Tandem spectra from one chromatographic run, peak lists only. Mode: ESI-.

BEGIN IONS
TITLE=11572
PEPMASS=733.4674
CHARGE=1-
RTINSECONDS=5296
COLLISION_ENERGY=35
697.002 999
480.346 977
479.309 848
695.411 792
693.960 776
731.335 655
717.798 651
416.227 641
697.934 617
715.380 530
473.675 499
466.288 474
686.884 470
656.964 433
589.973 428
340.096 364
418.979 347
504.333 347
END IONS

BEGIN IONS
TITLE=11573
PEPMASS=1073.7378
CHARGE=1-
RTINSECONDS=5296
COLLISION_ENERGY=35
1036.034 999
898.095 991
695.491 638
776.168 635
1027.645 624
1055.225 607
822.748 454
682.712 310
END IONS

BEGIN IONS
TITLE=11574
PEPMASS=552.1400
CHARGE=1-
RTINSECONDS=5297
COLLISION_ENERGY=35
456.262 999
221.876 647
455.404 441
516.156 332
219.834 285
203.846 195
514.304 150
220.820 117
515.253 112
454.349 89
507.424 67
534.131 62
478.135 43
533.068 41
506.317 37
END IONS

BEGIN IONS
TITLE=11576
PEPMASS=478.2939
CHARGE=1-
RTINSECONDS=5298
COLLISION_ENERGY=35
281.313 999
END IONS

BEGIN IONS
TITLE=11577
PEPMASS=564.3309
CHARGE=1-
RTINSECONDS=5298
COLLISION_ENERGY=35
504.384 999
505.371 421
END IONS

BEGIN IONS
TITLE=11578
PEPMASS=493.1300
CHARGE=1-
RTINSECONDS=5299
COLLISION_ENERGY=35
456.226 999
457.217 514
454.252 420
455.249 237
END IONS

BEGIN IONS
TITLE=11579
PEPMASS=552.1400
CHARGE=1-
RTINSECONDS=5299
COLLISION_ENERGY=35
456.297 999
221.904 780
219.922 274
455.249 265
478.221 209
515.428 196
203.875 178
514.274 155
516.432 152
220.859 82
534.311 56
201.915 46
202.892 43
454.346 40
533.450 38
367.847 36
END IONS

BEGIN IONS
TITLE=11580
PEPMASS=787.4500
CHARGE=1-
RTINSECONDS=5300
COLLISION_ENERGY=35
456.366 999
457.204 434
277.314 156
750.612 124
454.255 123
699.641 81
749.676 78
748.492 72
751.625 67
329.378 42
526.400 35
END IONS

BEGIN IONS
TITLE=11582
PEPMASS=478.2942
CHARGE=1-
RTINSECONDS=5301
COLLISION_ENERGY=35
281.275 999
END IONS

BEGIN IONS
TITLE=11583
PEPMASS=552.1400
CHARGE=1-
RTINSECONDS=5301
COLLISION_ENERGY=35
456.358 999
221.787 695
219.911 308
455.434 270
516.279 260
514.168 180
454.220 162
515.541 141
203.874 138
478.388 126
220.749 82
534.119 58
533.099 55
507.221 52
201.844 45
537.458 31
END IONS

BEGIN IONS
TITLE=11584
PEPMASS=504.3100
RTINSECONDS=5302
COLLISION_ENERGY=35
279.335 999
468.165 522
469.177 68
457.991 52
485.840 38
224.186 34
END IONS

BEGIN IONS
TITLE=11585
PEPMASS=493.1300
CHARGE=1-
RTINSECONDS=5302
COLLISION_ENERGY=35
456.244 999
457.214 636
454.245 443
455.293 280
END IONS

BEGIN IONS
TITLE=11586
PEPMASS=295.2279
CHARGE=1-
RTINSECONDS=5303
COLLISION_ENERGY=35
277.201 999
171.054 582
251.274 71
279.079 49
259.952 35
END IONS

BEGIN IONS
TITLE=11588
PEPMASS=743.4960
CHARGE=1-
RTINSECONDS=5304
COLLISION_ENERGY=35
697.184 999
311.182 473
385.053 287
725.356 226
403.310 218
707.652 215
681.572 181
637.379 165
411.235 159
413.424 128
605.646 106
720.803 95
726.658 83
481.266 79
707.033 78
507.194 77
279.198 76
412.274 58
END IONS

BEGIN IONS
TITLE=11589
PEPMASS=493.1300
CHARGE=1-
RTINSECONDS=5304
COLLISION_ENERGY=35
456.236 999
457.223 653
454.205 399
455.273 301
458.150 37
475.160 32
END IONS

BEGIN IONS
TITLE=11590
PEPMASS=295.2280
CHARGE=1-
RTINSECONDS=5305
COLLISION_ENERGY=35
277.303 999
170.991 595
251.233 71
259.973 31
END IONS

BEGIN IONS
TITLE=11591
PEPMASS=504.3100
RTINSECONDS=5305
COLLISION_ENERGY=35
279.281 999
468.178 529
469.183 65
458.076 52
224.006 33
END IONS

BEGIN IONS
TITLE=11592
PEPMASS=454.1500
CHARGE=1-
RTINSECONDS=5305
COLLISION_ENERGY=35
200.796 999
439.197 240
407.360 233
408.420 134
419.265 95
417.234 53
201.949 49
435.287 45
218.868 41
418.200 38
215.926 38
END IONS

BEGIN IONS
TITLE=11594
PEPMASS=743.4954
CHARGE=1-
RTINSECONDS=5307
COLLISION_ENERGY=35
697.336 999
311.178 402
385.248 192
605.521 192
403.163 128
725.587 113
673.437 110
707.643 102
281.284 62
671.971 61
623.645 53
229.290 50
279.093 41
655.641 36
419.162 33
477.185 31
END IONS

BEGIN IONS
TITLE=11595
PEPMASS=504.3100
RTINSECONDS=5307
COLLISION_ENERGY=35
279.350 999
468.138 405
469.304 52
485.965 32
END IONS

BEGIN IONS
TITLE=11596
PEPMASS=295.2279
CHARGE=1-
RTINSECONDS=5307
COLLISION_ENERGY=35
277.257 999
171.062 613
279.194 66
251.240 58
END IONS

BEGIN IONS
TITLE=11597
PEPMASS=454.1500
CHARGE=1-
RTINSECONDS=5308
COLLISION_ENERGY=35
200.800 999
407.394 280
439.305 278
419.260 101
408.489 96
435.257 60
417.183 45
201.889 31
436.263 30
END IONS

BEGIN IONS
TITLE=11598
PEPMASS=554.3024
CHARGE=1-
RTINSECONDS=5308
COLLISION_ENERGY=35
504.357 999
535.396 163
536.240 66
518.176 63
458.237 50
516.181 40
223.770 36
END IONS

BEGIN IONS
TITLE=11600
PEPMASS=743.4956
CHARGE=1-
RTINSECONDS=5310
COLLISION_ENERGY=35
697.247 999
311.291 753
605.576 322
385.096 283
623.648 144
521.586 98
402.731 88
725.355 80
329.249 80
701.606 50
695.919 49
707.218 39
734.342 36
727.682 36
END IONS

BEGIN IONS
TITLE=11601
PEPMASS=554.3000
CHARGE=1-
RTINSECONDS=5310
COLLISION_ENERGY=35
504.375 999
535.426 159
536.457 50
END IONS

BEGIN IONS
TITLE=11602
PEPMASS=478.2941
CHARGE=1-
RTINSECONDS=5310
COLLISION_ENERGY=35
281.285 999
282.299 445
END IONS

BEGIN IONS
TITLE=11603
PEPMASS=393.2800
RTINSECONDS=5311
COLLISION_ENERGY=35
375.384 999
349.297 35
END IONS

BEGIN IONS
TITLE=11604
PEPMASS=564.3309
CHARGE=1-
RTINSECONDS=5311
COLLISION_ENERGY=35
505.372 999
506.399 530
504.333 131
END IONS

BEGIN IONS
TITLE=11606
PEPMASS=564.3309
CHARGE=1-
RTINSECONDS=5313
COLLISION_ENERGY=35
504.389 999
END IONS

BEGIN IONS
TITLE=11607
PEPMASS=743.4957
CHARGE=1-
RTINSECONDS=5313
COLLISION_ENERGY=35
698.272 999
726.300 429
680.106 278
566.037 145
676.464 113
724.161 113
447.311 105
690.687 87
685.510 87
714.411 85
645.383 72
582.353 59
652.579 48
456.307 48
385.461 45
403.224 36
330.918 35
681.201 35
END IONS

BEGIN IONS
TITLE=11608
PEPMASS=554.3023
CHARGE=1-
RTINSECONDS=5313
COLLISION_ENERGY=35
504.434 999
535.423 103
518.096 55
END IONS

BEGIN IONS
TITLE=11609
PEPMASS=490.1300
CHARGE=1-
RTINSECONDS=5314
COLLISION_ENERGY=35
454.219 999
END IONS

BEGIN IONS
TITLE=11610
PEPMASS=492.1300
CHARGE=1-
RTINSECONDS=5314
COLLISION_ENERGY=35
456.213 999
454.229 409
455.264 139
END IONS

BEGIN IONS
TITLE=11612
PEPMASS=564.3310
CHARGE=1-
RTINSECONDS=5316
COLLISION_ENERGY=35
504.382 999
END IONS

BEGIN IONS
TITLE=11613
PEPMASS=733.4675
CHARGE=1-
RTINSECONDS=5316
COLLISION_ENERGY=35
697.305 999
673.615 707
715.463 582
479.453 545
687.302 491
480.112 357
689.408 328
572.513 291
311.389 250
645.528 227
672.496 193
428.452 181
477.344 170
669.014 148
623.625 140
631.256 134
384.946 130
685.345 130
END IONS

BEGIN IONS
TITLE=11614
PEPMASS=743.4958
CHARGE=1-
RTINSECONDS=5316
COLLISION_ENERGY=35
698.146 999
638.911 170
706.556 170
700.332 141
281.189 140
412.104 136
329.288 114
656.409 102
357.179 98
628.129 97
726.422 65
294.237 50
665.578 46
727.296 44
594.308 42
311.103 39
END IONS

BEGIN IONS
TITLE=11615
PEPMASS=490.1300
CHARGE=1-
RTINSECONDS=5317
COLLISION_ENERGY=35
454.229 999
455.261 33
END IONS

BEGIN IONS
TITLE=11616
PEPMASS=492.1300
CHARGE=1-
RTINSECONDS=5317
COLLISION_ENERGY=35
456.297 999
454.203 409
455.170 169
END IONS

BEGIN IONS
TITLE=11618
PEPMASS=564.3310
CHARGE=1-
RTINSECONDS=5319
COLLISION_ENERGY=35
504.347 999
END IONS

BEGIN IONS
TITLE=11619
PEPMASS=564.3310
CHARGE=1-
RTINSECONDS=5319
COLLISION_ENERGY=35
504.372 999
505.364 261
END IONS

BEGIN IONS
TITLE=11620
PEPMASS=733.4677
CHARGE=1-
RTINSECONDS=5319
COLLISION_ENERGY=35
673.624 999
660.480 871
697.387 827
715.184 799
689.075 684
641.264 663
687.571 663
646.324 659
718.687 649
293.185 474
696.766 392
403.097 382
578.179 333
454.365 279
303.366 258
635.521 249
606.602 234
668.698 204
END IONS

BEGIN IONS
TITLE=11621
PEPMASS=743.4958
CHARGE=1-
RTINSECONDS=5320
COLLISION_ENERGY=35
697.977 999
698.614 272
706.732 108
635.970 97
529.545 87
694.189 78
328.371 77
726.499 76
654.066 75
404.186 72
431.998 71
311.294 69
342.179 61
670.616 59
461.239 43
END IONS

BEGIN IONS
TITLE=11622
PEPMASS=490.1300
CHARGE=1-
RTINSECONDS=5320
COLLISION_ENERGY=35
454.183 999
452.239 32
END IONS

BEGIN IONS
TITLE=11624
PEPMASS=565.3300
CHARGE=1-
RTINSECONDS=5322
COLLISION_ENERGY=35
504.359 999
505.413 144
END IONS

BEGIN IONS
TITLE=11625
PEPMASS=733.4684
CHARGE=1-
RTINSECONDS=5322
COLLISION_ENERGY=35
697.327 999
715.282 589
695.740 414
672.174 388
697.936 377
688.478 340
623.753 301
479.733 283
689.383 265
672.815 241
480.354 202
484.375 202
420.368 202
687.427 200
717.636 192
329.036 162
686.635 161
605.073 159
END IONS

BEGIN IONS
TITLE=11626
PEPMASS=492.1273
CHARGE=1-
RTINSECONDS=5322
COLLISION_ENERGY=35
456.263 999
454.239 533
455.422 338
END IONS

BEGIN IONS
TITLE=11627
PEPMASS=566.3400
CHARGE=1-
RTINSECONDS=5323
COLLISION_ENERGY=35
505.374 999
506.454 522
504.359 126
530.162 32
END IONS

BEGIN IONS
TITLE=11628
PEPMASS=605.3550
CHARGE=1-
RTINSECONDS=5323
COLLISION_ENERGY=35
341.205 999
323.175 251
559.206 105
561.351 75
569.297 69
178.961 46
566.898 45
491.368 31
END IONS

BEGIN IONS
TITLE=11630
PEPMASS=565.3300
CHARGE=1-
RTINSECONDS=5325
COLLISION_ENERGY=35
504.384 999
505.320 183
END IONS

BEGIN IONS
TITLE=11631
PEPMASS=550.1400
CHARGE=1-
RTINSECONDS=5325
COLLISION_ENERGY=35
454.264 999
219.806 799
514.309 380
201.823 175
513.690 61
503.896 30
END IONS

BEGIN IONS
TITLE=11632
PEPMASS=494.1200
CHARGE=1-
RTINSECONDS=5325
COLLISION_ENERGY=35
456.260 999
458.233 602
457.255 346
455.299 198
479.307 33
END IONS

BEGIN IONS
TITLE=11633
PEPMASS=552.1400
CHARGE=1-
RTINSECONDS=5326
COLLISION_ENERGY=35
456.226 999
221.824 742
516.343 284
455.188 269
515.657 232
219.871 226
514.155 181
454.279 103
508.148 54
201.895 39
537.037 36
478.500 30
END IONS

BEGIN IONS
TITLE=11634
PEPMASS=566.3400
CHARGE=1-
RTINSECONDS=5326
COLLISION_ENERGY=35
505.347 999
506.404 435
504.472 164
530.186 46
END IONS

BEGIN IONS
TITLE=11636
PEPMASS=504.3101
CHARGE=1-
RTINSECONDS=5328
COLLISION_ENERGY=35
279.258 999
468.215 147
224.002 33
END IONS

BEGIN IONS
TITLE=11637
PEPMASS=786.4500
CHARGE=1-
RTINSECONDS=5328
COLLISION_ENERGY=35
456.269 999
454.194 344
455.174 286
277.234 249
750.477 220
329.367 106
748.691 93
526.423 70
441.155 64
508.420 64
699.465 57
749.807 44
END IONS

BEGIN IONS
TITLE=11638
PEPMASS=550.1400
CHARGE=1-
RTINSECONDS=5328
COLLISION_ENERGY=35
454.294 999
219.832 848
514.315 307
513.519 86
201.863 74
531.906 69
478.191 42
END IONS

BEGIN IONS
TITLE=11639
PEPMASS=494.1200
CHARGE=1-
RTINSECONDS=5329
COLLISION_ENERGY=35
456.254 999
458.221 716
457.258 385
455.280 172
475.360 71
476.185 42
449.436 37
END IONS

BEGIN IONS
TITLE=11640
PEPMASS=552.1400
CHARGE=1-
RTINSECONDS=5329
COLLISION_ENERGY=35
456.260 999
455.387 693
221.825 636
203.797 230
516.301 220
219.870 192
201.955 122
221.152 122
515.313 116
514.250 105
454.151 90
533.271 88
491.186 77
392.401 53
202.790 51
507.077 46
508.178 45
513.414 42
END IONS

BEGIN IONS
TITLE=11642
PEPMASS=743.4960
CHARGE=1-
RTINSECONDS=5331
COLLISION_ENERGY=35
697.384 999
311.307 574
385.110 411
605.619 344
329.286 201
403.186 191
707.682 144
277.099 95
279.347 90
725.389 86
711.569 74
705.043 65
623.738 60
603.557 42
370.370 41
659.283 41
723.750 37
END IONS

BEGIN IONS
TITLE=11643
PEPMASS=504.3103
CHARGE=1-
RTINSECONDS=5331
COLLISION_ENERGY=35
279.349 999
468.279 63
END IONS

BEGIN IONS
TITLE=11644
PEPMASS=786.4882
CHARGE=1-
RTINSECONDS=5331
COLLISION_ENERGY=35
456.363 999
277.235 528
455.245 478
454.210 353
526.419 288
750.560 258
295.261 245
329.387 235
748.525 106
699.501 81
743.539 80
508.473 72
311.313 71
768.207 65
749.650 51
END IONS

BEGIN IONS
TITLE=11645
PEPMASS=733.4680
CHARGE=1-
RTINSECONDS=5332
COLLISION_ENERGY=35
311.176 999
688.246 569
698.119 490
697.058 384
514.203 276
504.245 256
327.220 252
613.707 250
536.131 239
331.278 204
605.576 196
481.480 180
471.358 177
480.303 176
671.044 161
695.392 134
669.331 128
679.793 125
END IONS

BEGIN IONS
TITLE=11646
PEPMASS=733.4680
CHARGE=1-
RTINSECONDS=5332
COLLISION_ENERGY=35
579.462 999
329.355 915
689.631 755
717.198 734
699.186 680
697.662 651
402.246 424
302.067 385
605.114 353
344.365 318
687.034 312
714.957 291
621.551 291
661.870 258
411.497 211
643.143 200
225.166 157
405.699 143
END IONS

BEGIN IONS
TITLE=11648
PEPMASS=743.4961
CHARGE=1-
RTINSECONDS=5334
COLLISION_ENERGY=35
697.258 999
311.264 407
329.247 213
605.560 138
403.243 123
385.099 66
686.917 59
623.567 50
412.979 49
601.590 37
419.981 36
469.392 35
387.445 33
707.475 33
685.148 32
604.178 32
END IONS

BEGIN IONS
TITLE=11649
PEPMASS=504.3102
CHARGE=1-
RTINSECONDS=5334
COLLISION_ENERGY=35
279.258 999
468.194 86
END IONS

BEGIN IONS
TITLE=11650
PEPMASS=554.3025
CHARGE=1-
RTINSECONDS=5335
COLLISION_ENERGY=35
504.327 999
END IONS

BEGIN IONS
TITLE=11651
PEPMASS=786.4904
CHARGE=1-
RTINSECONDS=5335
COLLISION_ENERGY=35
456.298 999
277.217 537
455.313 349
329.199 330
454.378 227
750.671 183
748.584 130
699.467 110
508.439 105
526.223 103
311.275 90
295.357 83
749.464 71
769.308 63
768.217 60
458.356 51
293.227 50
664.247 46
END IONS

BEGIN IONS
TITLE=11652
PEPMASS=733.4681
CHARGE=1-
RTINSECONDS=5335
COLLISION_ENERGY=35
646.376 999
716.211 906
327.232 791
720.787 558
673.307 500
711.747 453
715.307 415
719.621 411
505.764 390
602.343 385
329.386 366
669.034 360
349.141 330
698.293 323
536.520 312
671.182 283
697.690 282
460.273 275
END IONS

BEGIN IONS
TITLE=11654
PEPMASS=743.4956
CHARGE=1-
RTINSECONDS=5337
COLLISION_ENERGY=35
697.355 999
329.315 193
385.403 187
623.563 139
403.384 121
725.665 118
605.565 96
698.542 93
721.486 89
711.801 70
696.718 61
684.206 46
706.419 40
673.651 32
END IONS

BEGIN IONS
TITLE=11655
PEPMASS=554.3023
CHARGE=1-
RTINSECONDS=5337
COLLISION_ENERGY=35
504.426 999
518.038 33
END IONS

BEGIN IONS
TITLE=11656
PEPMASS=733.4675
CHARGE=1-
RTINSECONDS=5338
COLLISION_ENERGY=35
311.324 999
698.278 426
480.718 348
329.017 314
715.437 227
623.709 223
690.402 218
666.027 200
689.614 198
416.034 194
420.374 144
519.920 133
403.283 125
716.312 125
675.476 121
695.630 95
349.368 81
385.441 80
END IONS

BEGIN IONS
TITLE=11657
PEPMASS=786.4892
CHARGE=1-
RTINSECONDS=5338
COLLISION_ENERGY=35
456.220 999
277.297 578
455.422 502
295.281 329
329.211 268
750.376 267
526.396 242
699.436 233
454.305 205
508.414 168
748.309 100
749.478 85
311.237 63
767.459 59
768.953 56
742.159 49
492.382 47
326.322 43
END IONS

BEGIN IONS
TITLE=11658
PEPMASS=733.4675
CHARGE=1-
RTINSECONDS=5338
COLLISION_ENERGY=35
459.198 999
717.501 724
321.285 719
474.389 715
699.653 699
697.420 672
689.671 571
371.415 508
676.497 388
453.086 342
675.065 342
478.242 274
479.493 193
311.233 192
505.319 176
708.409 175
END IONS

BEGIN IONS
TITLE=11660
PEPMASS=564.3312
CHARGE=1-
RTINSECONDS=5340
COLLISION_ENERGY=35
504.348 999
END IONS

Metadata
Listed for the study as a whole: food metagenome, blank sample
Instrument: LTQ-FT (Thermo Fisher Scientific)
Sample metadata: food: Tofu; organism: food metagenome
Project: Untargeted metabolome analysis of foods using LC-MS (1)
